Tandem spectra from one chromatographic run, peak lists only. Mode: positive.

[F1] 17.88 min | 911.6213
46.065 100
59.062 36
90.978 37
158.957 24
216.917 32
283.019 86
335.069 41
372.814 57
405.203 14
430.901 29
498.900 38
510.856 36
550.726 17
564.488 44
572.792 38
599.503 23
601.512 45
618.839 43
629.467 33
631.422 51
639.750 33
651.536 34
817.120 25
838.169 11
839.698 31
866.145 13
878.641 27
894.723 28

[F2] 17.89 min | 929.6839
74.096 31
135.080 2
226.946 5
226.997 2
288.975 4
333.201 3
502.917 3
521.861 4
584.206 3
613.484 4
629.458 2
631.497 2
633.503 5
658.803 6
716.473 2
745.640 1
758.806 7
770.611 3
780.299 4
823.260 6
828.282 3
839.687 3
853.723 3
861.671 4
874.655 2
883.585 2
894.717 9
929.677 100

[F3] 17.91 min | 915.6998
57.071 3
133.103 2
153.123 3
158.961 2
161.129 4
267.205 4
287.222 3
317.203 2
406.756 3
525.445 2
577.517 2
596.483 2
603.534 2
624.498 2
630.362 2
643.739 2
678.537 2
692.798 2
702.855 2
739.783 3
780.542 3
847.564 2
847.904 5
858.684 4
880.739 3
881.746 4
899.151 2
915.696 100

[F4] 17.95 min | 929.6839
46.064 26
99.078 10
200.954 5
303.228 8
496.866 11
498.980 13
601.520 4
603.530 14
613.480 4
614.479 7
649.442 2
658.785 5
715.957 10
726.533 5
731.642 6
772.610 6
779.527 3
861.607 8
862.507 10
876.679 6
876.710 5
894.718 19
895.744 2
912.907 7
923.138 3
927.390 3
927.750 1
929.682 100

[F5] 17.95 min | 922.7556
46.066 7
95.011 2
158.966 4
197.079 2
226.951 8
378.780 3
392.931 3
453.942 3
508.777 2
521.448 3
555.959 2
565.959 1
575.508 1
625.507 3
650.912 3
677.985 2
722.618 4
742.972 2
787.717 3
789.990 3
790.965 2
854.645 5
862.630 2
872.040 2
884.664 4
891.071 2
905.764 3
922.751 100

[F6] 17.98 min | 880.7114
123.082 31
123.113 29
135.116 11
137.129 14
184.071 25
197.076 27
219.103 7
221.113 14
226.953 28
237.070 15
288.001 11
301.173 12
367.220 7
472.912 12
491.419 10
540.724 8
549.395 10
593.929 9
602.563 8
603.535 17
604.529 10
640.331 8
676.873 11
744.765 12
745.716 16
782.621 15
792.592 14
880.724 100

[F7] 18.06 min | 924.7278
46.066 100
158.958 7
226.951 3
298.978 4
335.062 5
516.849 3
535.820 4
584.849 7
600.494 20
601.502 7
621.477 21
625.353 10
634.871 7
673.622 23
679.797 4
710.974 10
741.608 4
780.072 5
839.684 6
844.866 7
856.499 5
865.606 12
866.610 12
907.532 15
913.888 4

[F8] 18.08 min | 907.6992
46.064 13
141.051 10
161.131 3
445.875 5
548.409 4
566.894 8
596.464 4
597.477 7
605.930 3
625.525 5
629.542 4
631.560 6
635.884 3
695.097 7
703.789 5
760.838 5
771.535 5
771.934 4
772.625 4
810.581 4
838.121 4
839.681 42
840.489 6
840.638 4
847.659 8
868.493 3
873.678 4
907.700 100

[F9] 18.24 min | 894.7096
40.961 7
46.065 6
79.056 7
125.092 2
184.076 5
187.109 4
215.179 4
255.172 8
285.183 2
320.009 5
549.487 6
550.692 3
562.548 3
589.478 3
593.422 5
639.496 5
659.746 3
660.470 3
661.534 3
688.959 3
716.761 4
742.652 2
826.414 3
826.579 4
826.700 4
876.721 4
879.010 4
894.709 100

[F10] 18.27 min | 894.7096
46.064 15
106.949 5
161.126 8
226.949 6
239.236 5
451.424 3
550.487 4
575.496 6
579.541 3
595.488 4
598.498 4
599.509 7
730.003 4
758.717 7
758.996 3
779.552 3
784.553 7
788.866 4
818.149 4
826.569 3
826.599 2
826.684 4
853.186 4
861.995 5
862.992 8
877.007 4
892.796 4
894.706 100

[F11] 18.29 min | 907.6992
46.066 17
106.964 5
158.967 2
226.949 10
233.112 4
281.001 10
286.985 4
355.065 2
430.903 4
441.854 4
534.758 10
584.477 4
630.550 6
648.622 2
703.900 3
774.569 2
789.700 2
802.687 5
803.124 2
815.756 3
839.410 3
839.687 13
840.564 3
848.674 5
853.650 2
892.553 4
900.659 2
907.692 100

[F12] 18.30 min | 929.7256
226.950 21
232.215 6
233.998 9
307.195 6
309.017 8
396.295 9
444.859 20
446.818 11
492.375 22
572.312 6
600.502 8
601.521 5
631.514 13
720.520 17
747.231 11
755.595 19
772.595 9
782.530 6
790.496 16
825.621 16
861.619 10
883.644 8
894.736 4
895.714 7
907.449 9
912.792 13
928.035 5
929.729 100

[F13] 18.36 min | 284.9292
57.032 6
67.054 9
80.945 16
80.965 10
88.078 32
90.976 22
130.119 7
133.102 4
148.896 4
162.879 100
166.875 16
167.871 24
178.909 48
180.105 7
182.865 4
183.005 9
194.903 16
208.884 18
208.919 33
209.086 35
224.920 23
252.876 16

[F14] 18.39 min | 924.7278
45.014 29
46.067 100
158.961 10
263.239 5
307.259 16
497.858 8
516.855 6
584.802 6
599.494 9
620.806 10
625.352 6
627.434 10
643.454 18
720.774 10
741.613 9
769.467 9
856.541 6
856.681 6
865.589 13
869.142 7
875.685 5
878.590 16
878.626 20
879.490 7
880.627 5
892.389 7
903.683 13
907.534 26

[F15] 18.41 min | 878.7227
74.098 1
75.100 1
100.111 1
184.073 18
226.949 1
430.917 1
598.497 1
602.523 1
606.845 1
615.489 1
623.496 1
810.596 1
811.609 1
878.722 100

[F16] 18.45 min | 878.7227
86.095 1
104.105 1
183.915 1
184.073 16
480.374 1
595.456 1
596.472 1
726.551 1
758.563 1
809.558 1
810.588 2
811.592 1
819.618 1
878.723 100

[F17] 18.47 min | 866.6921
163.150 2
164.150 5
220.939 2
242.773 15
242.832 1
314.268 2
411.285 3
566.974 3
571.465 7
573.477 13
575.491 1
576.673 1
581.276 1
593.506 1
595.460 3
606.548 3
611.466 9
679.824 1
730.674 4
775.010 2
803.409 4
807.599 4
819.342 4
824.491 2
849.696 1
850.699 2
853.254 2
866.692 100

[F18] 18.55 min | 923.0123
64.976 1
186.119 1
247.927 1
352.855 2
380.396 1
393.343 1
452.954 1
554.844 1
598.489 1
600.499 1
601.495 1
602.517 1
650.825 1
671.689 1
695.709 1
790.987 1
839.084 1
854.965 1
858.494 1
866.656 1
887.729 1
905.766 1
923.010 100

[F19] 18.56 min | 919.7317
146.980 12
203.175 3
287.235 6
317.208 9
337.274 8
373.308 3
472.169 3
549.403 3
576.274 6
597.490 4
598.472 5
603.536 5
604.539 11
609.779 2
620.223 4
620.505 3
623.497 10
777.623 7
790.575 8
824.631 3
851.693 13
851.794 7
852.691 4
861.772 4
868.705 3
873.601 4
902.724 3
919.730 100

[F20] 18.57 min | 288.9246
51.938 9
57.069 11
64.998 15
83.960 17
90.977 100
98.959 4
112.968 4
114.986 8
127.884 4
136.880 4
141.862 15
157.867 4
158.868 9
164.879 6
166.872 30
166.909 8
167.874 6
170.881 8
171.914 6
182.899 9
186.861 27
196.884 11
210.913 5
211.856 10
213.944 9
213.987 6
214.167 6
224.878 10

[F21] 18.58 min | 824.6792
46.065 32
93.067 4
174.130 2
382.906 7
471.964 1
473.833 7
523.460 6
525.459 2
543.404 5
544.386 2
546.448 2
549.487 2
569.448 6
596.485 9
601.256 5
621.775 2
625.412 8
655.391 2
667.099 5
672.805 1
696.545 3
696.707 8
701.983 8
738.644 6
747.616 3
779.887 5
806.578 2
824.681 100

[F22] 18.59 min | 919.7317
46.065 11
90.977 13
202.168 3
222.188 10
337.267 3
389.061 3
499.484 11
519.767 5
599.502 5
622.484 4
623.509 5
624.499 4
634.393 4
641.505 4
677.471 11
727.237 4
773.994 3
784.553 5
851.694 11
852.687 4
853.670 4
873.703 4
874.016 4
878.986 5
892.493 4
899.567 6
902.578 3
919.727 100

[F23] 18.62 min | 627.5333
64.975 3
93.071 13
95.084 13
117.069 13
121.102 12
147.112 11
203.177 26
217.192 8
238.189 5
266.198 13
300.895 23
300.930 5
339.290 14
341.305 71
345.855 3
419.745 12
423.769 3
454.956 6
470.893 4
479.856 6
504.705 4
518.801 3
546.288 7
565.074 14
577.689 7
594.921 5
595.659 9
627.527 100

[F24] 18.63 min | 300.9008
82.957 5
164.870 100
165.875 15
178.890 4
180.868 14
180.905 6
194.800 3
194.881 28
195.818 6
197.869 5
213.864 4
224.892 14
225.893 4
225.925 4
226.910 26
232.172 4
238.876 9
241.034 4
254.870 7
270.004 7

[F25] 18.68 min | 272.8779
51.939 4
52.947 5
64.013 6
67.936 11
84.936 5
95.086 9
96.937 7
120.882 4
143.860 4
152.871 4
164.872 100
165.871 5
167.865 6
168.866 24
180.866 16
182.882 5
185.863 4
210.850 5
226.999 5
240.997 3
254.283 5

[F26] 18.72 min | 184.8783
40.969 3
43.017 4
51.941 12
56.966 85
68.979 9
69.069 17
81.948 9
82.961 9
84.937 60
84.960 63
97.941 9
98.962 100
99.944 22
99.970 79
108.970 17
109.974 30
110.959 32
126.947 12
139.884 15
140.890 37
142.078 28
156.888 71
167.860 13

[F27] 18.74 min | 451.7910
84.078 5
117.956 23
146.925 17
245.907 33
271.796 27
272.808 28
297.000 15
314.912 13
316.796 75
317.037 4
317.949 17
319.877 8
342.812 10
343.905 5
345.807 25
352.082 4
360.778 6
361.794 100
373.841 4
374.042 10
374.791 35
389.838 34
390.305 32
406.791 87
411.812 18
415.751 9
433.329 14

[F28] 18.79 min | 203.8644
84.960 3
89.997 11
98.977 7
100.932 5
109.962 32
113.869 55
115.885 4
127.865 14
129.970 6
143.858 100
147.852 24
169.923 15
171.958 6

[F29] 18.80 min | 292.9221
51.941 67
53.003 64
80.947 13
95.085 16
96.938 22
154.872 65
154.896 9
168.863 12
170.865 100
174.880 61
186.860 13
199.867 52
200.870 12
202.848 66
203.831 41
204.871 65
214.887 26
217.830 22
218.861 8
219.863 27
230.088 13
230.947 26
233.781 70
245.000 27
248.872 36
251.888 20
260.857 76
272.906 15

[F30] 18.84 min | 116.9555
55.935 4
59.931 3
67.935 6
71.929 100
72.937 76
84.937 10
88.932 28

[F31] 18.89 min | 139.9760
51.939 6
54.948 100
56.940 7
57.935 46
63.946 4
67.935 3
68.940 3
70.941 6
71.013 3
83.932 57
91.960 11
94.943 15
95.972 9
97.969 5
98.935 28
98.961 16

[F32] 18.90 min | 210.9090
56.943 43
70.955 5
73.936 9
84.960 8
93.068 9
98.982 7
100.932 100
106.936 13
118.918 12
120.862 17
144.936 8
148.926 4
151.019 8
162.906 5
164.881 6
164.941 5
166.941 23
170.930 10
182.972 27
183.854 6
192.886 8
192.935 29

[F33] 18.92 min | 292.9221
55.056 93
72.960 66
138.869 46
149.011 37
156.881 41
158.870 100
170.865 95
182.864 27
182.898 34
196.124 90
196.867 25
199.886 52
200.876 30
201.867 23
203.010 33
204.942 37
217.854 19
219.863 53
230.843 24
232.856 45
233.862 62
246.811 43
246.956 21
247.863 41
248.872 32
251.840 35
274.836 40
275.158 21

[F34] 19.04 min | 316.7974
139.986 16
164.873 14
172.858 40
173.868 24
202.873 32
207.796 21
216.872 23
218.865 23
224.797 28
225.846 24
226.797 100
227.786 74
227.859 19
240.819 11
242.796 39
242.827 26
243.780 31
244.810 67
251.827 14
255.795 18
259.298 17
260.035 42
270.793 38
271.799 11
272.803 35
273.801 28
284.801 21
316.793 12

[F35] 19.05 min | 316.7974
56.964 17
84.959 33
96.938 32
127.978 12
170.868 22
173.871 30
173.896 5
185.882 25
192.930 14
200.823 36
210.843 7
217.864 36
224.820 22
226.797 16
226.895 12
228.814 30
236.880 32
237.099 6
241.850 8
242.797 21
244.812 100
249.812 25
254.865 14
270.335 31
272.760 7
272.802 53
290.795 50
298.847 15

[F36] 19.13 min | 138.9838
54.947 8
56.942 11
65.940 4
66.938 6
68.982 5
79.053 12
81.939 31
82.937 100
90.957 9
92.967 7
96.939 10
97.052 4
106.951 11
120.953 54
121.103 11

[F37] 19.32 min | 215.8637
51.940 12
53.940 42
55.935 100
72.938 27
81.034 23
84.961 11
97.921 10
109.873 83
125.867 31
127.862 68
127.881 27
137.869 16
139.866 10
140.910 6
141.913 44
143.871 20
143.924 14
144.865 22
155.860 44
156.869 5
159.854 12
170.924 17
172.027 8

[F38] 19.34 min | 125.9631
40.971 24
55.935 34
57.934 5
66.048 3
69.937 22
81.046 4
81.937 15
84.937 12
84.960 31
97.932 100

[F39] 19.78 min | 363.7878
84.962 3
136.062 23
152.053 5
173.865 10
180.069 15
201.864 70
215.786 8
218.867 26
228.793 12
229.801 13
245.799 29
246.809 27
246.863 4
255.802 5
273.791 100
274.027 5
274.765 20
274.804 52
275.798 7
291.797 9
300.762 10
304.246 11
318.794 70
319.802 14
327.238 13
327.847 6
334.211 5
350.737 11

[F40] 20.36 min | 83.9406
42.042 24
43.030 19
54.938 34
55.934 100
55.943 54
56.049 52
56.941 56

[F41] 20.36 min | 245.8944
111.870 8
129.879 12
155.894 6
171.857 3
172.860 8
209.873 100

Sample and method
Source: Homo sapiens
Instrument: 6545 Q-TOF LC/MS
Method: reversed-phase LC
Dose: 5 uL injection
Title: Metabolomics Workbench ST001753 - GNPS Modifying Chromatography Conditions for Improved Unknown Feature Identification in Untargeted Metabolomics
